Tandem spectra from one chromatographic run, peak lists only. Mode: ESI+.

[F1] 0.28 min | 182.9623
mz            norm. int.
105.0033      0.043
116.9882      0.099
134.9987      0.884
144.9830      0.090
153.0093      0.536
156.9744      0.042
162.9937      1.000
172.9778      0.146
174.9854      0.034

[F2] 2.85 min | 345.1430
mz            norm. int.
89.9597       0.026
177.8441      0.029
204.0631      0.331
345.1421      1.000

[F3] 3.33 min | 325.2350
mz            norm. int.
80.9047       0.043
110.0710      0.064
279.1946      0.067
302.1960      0.146
325.2353      1.000

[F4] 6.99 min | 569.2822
mz            norm. int.
91.1286       0.055
198.9741      1.000
477.2341      0.615
554.7333      0.058
569.2841      0.203

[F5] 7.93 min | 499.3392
mz            norm. int.
57.0703       0.875
85.0648       0.111
127.0387      0.071
394.8397      0.057
499.3343      1.000

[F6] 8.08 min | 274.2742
mz            norm. int.
81.0700       0.071
82.0735       0.048
88.0756       0.073
93.0699       0.050
95.0856       0.100
106.0865      0.064
107.0855      0.078
108.0887      0.054
109.1010      0.110
110.1045      0.067
121.0285      0.057
121.1010      0.076
122.1042      0.058
123.1166      0.100
124.1201      0.072
133.1006      0.051
135.1169      0.053
138.1359      0.050
149.1325      0.100
150.1357      0.107
162.1358      0.046
163.1481      0.061
164.1518      0.064
190.1664      0.067
204.1822      0.108
218.1985      0.112
256.2638      0.067
274.2760      1.000

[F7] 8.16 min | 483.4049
mz            norm. int.
67.0546       0.660
69.0701       0.941
81.0701       1.000
83.0857       0.802
93.0696       0.563
95.0855       0.999
97.1013       0.868
109.1011      0.760
119.0853      0.485
121.1010      0.527
123.1164      0.493
133.1007      0.491
147.1171      0.388
149.1322      0.371
161.1331      0.379
188.9781      0.448
189.1636      0.437
245.2260      0.458
263.2365      0.404
285.9243      0.405
299.2574      0.526

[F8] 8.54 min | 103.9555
mz            norm. int.
58.0655       0.093
60.0811       0.041
62.9294       1.000

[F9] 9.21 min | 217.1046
mz            norm. int.
80.9479       0.667
81.8719       0.062
87.0208       0.062
90.9767       0.161
217.1046      1.000

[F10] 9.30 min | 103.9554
mz            norm. int.
62.9294       1.000
91.6501       0.031
91.8697       0.046

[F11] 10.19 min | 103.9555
mz            norm. int.
51.0523       0.033
60.3292       0.038
62.9295       1.000
70.2929       0.043
77.8372       0.045
87.5535       0.037
98.6551       0.048

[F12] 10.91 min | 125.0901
mz            norm. int.
54.0146       0.063
63.9905       0.061
125.0904      1.000

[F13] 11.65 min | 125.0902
mz            norm. int.
53.9156       0.043
63.9905       0.042
125.0903      1.000

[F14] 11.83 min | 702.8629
mz            norm. int.
90.9766       0.525
158.9641      0.534
226.9515      1.000
362.9256      0.138

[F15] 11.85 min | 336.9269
mz            norm. int.
64.9778       1.000
200.9523      0.144

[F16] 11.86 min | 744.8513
mz            norm. int.
64.9779       0.501
70.9125       0.052
200.9522      1.000
228.9707      0.062
266.9344      0.075
336.9272      0.225
665.4462      0.076
710.4771      0.094

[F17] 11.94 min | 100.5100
mz            norm. int.
57.9353       0.301
58.9431       0.129
59.0609       0.078
59.9307       1.000
72.9374       0.137
75.9456       0.140
89.0020       0.326
90.9477       0.074
93.9560       0.112
98.0072       0.185

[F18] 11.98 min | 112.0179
mz            norm. int.
70.9421       1.000
71.9405       0.063
88.0043       0.093
88.9524       0.442
89.0020       0.776
97.0096       0.052
98.0073       0.395
106.9630      0.083

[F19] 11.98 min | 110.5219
mz            norm. int.
72.9374       0.053
77.9989       0.158
87.0041       1.000
88.0042       0.255
96.0093       0.075
97.0095       0.105

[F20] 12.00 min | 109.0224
mz            norm. int.
67.9352       0.253
72.9374       0.041
74.9978       0.039
77.0013       0.095
77.9989       0.133
86.0065       0.850
87.0041       1.000
90.9476       0.036
95.0117       0.066
96.0093       0.092

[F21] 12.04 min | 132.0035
mz            norm. int.
62.9295       0.249
72.9374       1.000
73.0286       0.038
88.0043       0.488
89.0020       0.182
90.9032       0.301
90.9477       0.489
97.0095       0.279
98.0072       0.115
99.0032       0.256
108.9137      0.035
108.9583      0.105
113.9637      0.593
115.9640      0.087
117.9594      0.033
121.9661      0.196
122.0192      0.497

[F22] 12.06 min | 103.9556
mz            norm. int.
60.9869       0.090
62.9295       0.440
78.9972       0.178
97.0076       1.000
99.0033       0.075

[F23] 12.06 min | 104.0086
mz            norm. int.
60.9869       0.072
62.9295       0.427
78.9972       0.186
97.0076       1.000
99.0032       0.083

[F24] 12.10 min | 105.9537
mz            norm. int.
60.9869       0.072
64.9276       1.000
78.9973       0.123
97.0077       0.664
99.0032       0.085

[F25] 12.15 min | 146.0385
mz            norm. int.
62.9295       0.091
63.9277       0.035
64.9276       0.118
78.9971       0.045
95.9515       0.042
97.0075       0.145
102.9892      0.060
104.0085      0.035
104.9078      0.034
105.9535      0.060
118.9670      0.186
119.9751      0.058
121.9662      0.264
122.0191      1.000
122.9709      0.243
123.0230      0.874
123.9644      0.748
124.0150      0.394

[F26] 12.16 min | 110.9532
mz            norm. int.
51.9405       0.054
67.9352       0.057
69.9337       0.117
69.9432       0.039
70.9421       0.125
72.9372       0.041
77.9989       0.066
78.9990       0.034
87.0041       0.684
88.0042       1.000
88.9524       0.065
90.9478       0.036
96.0093       0.066
97.0095       0.583

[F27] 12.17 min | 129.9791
mz            norm. int.
70.9421       0.090
77.9989       0.126
86.0065       0.068
87.0041       1.000
88.9526       0.150
96.0093       0.124
97.0076       0.120
106.9630      0.033
111.9683      0.065
113.9637      0.294

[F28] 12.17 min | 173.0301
mz            norm. int.
90.9034       0.053
99.0032       0.108
122.0192      0.655
131.9294      0.051
131.9747      0.107
132.0034      0.160
149.9403      0.228
149.9860      0.043
150.0142      1.000

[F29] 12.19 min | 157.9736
mz            norm. int.
78.9972       0.115
92.9480       0.030
97.0076       0.384
102.0913      0.040
106.9920      0.406
111.9686      0.042
112.0564      0.032
115.9639      0.115
116.9612      0.037
117.9590      0.035
125.0025      1.000
128.9509      0.046
129.9790      0.051
134.9716      0.052

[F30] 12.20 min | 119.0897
mz            norm. int.
50.9435       0.016
58.0656       0.035
59.0690       0.038
59.9307       0.283
60.0768       0.055
72.9374       0.026
76.9333       0.032
77.9335       0.094
78.9308       0.080
90.9476       0.042
94.9437       0.036
95.9437       0.031
96.9411       0.041
97.0078       0.089
100.9566      0.036
119.0898      1.000

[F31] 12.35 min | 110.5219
mz            norm. int.
68.9430       0.057
77.9989       0.118
87.0041       1.000
88.0042       0.065
96.0094       0.086
97.0098       0.041

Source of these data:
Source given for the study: environmental samples
MS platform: Q Exactive
Sample: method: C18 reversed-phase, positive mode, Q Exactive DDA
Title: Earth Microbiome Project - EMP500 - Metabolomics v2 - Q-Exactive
